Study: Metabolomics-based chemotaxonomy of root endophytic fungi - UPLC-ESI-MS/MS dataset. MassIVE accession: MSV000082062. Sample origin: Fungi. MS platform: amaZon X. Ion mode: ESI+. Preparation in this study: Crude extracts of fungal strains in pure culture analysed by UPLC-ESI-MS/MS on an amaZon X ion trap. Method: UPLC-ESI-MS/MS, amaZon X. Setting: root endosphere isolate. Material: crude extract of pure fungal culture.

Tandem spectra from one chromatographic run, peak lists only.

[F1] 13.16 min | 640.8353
{256.210, 20}
{283.111, 100}
{284.172, 14}
{467.991, 22}
{557.979, 16}
{567.304, 15}
{585.366, 15}
{594.365, 13}
{596.372, 13}
{621.299, 18}

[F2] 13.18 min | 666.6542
{283.172, 74}
{309.965, 48}
{524.377, 100}
{553.084, 42}
{583.226, 65}
{621.343, 50}
{630.554, 52}
{648.422, 71}
{649.268, 45}
{650.323, 38}

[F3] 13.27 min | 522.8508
{268.197, 5}
{270.190, 83}
{271.174, 13}
{296.170, 5}
{298.211, 100}
{299.218, 30}

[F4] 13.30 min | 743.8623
{355.213, 5}
{463.067, 100}
{464.031, 20}
{465.051, 11}
{603.470, 8}
{629.169, 6}
{660.197, 6}
{663.276, 14}
{718.897, 8}
{725.214, 11}

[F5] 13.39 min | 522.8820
{209.928, 3}
{270.230, 89}
{271.172, 14}
{298.171, 100}
{299.203, 28}
{377.082, 4}
{451.148, 9}
{481.866, 5}
{503.240, 5}
{504.346, 8}

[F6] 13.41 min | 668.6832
{283.143, 100}
{284.109, 19}
{311.091, 94}
{312.347, 20}
{359.182, 17}
{386.116, 21}
{587.182, 22}
{600.301, 21}
{639.209, 18}
{650.397, 19}

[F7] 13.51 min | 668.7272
{283.299, 59}
{311.148, 100}
{331.054, 44}
{374.959, 44}
{551.272, 52}
{556.991, 86}
{580.084, 81}
{585.146, 69}
{585.648, 47}
{612.151, 58}

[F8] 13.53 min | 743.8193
{355.098, 9}
{463.038, 100}
{463.970, 27}
{464.106, 10}
{571.523, 6}
{637.147, 6}
{663.395, 7}
{664.418, 8}
{726.555, 12}
{727.452, 6}

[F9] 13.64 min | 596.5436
{212.928, 33}
{285.209, 35}
{311.156, 59}
{312.111, 100}
{327.048, 84}
{328.834, 30}
{355.130, 34}
{383.066, 99}
{420.866, 29}
{509.115, 32}

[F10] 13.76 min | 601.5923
{178.959, 43}
{344.870, 40}
{420.116, 38}
{474.965, 33}
{488.209, 32}
{515.147, 28}
{521.335, 32}
{525.210, 28}
{544.295, 100}
{582.933, 62}

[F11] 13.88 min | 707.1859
{277.053, 52}
{587.200, 60}
{607.203, 58}
{623.261, 71}
{623.475, 53}
{624.255, 71}
{626.461, 100}
{627.149, 56}
{665.274, 59}
{705.356, 76}

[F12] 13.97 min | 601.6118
{229.209, 18}
{277.053, 14}
{308.803, 28}
{323.149, 23}
{384.991, 25}
{415.025, 100}
{519.118, 36}
{521.215, 48}
{564.241, 17}
{578.366, 39}
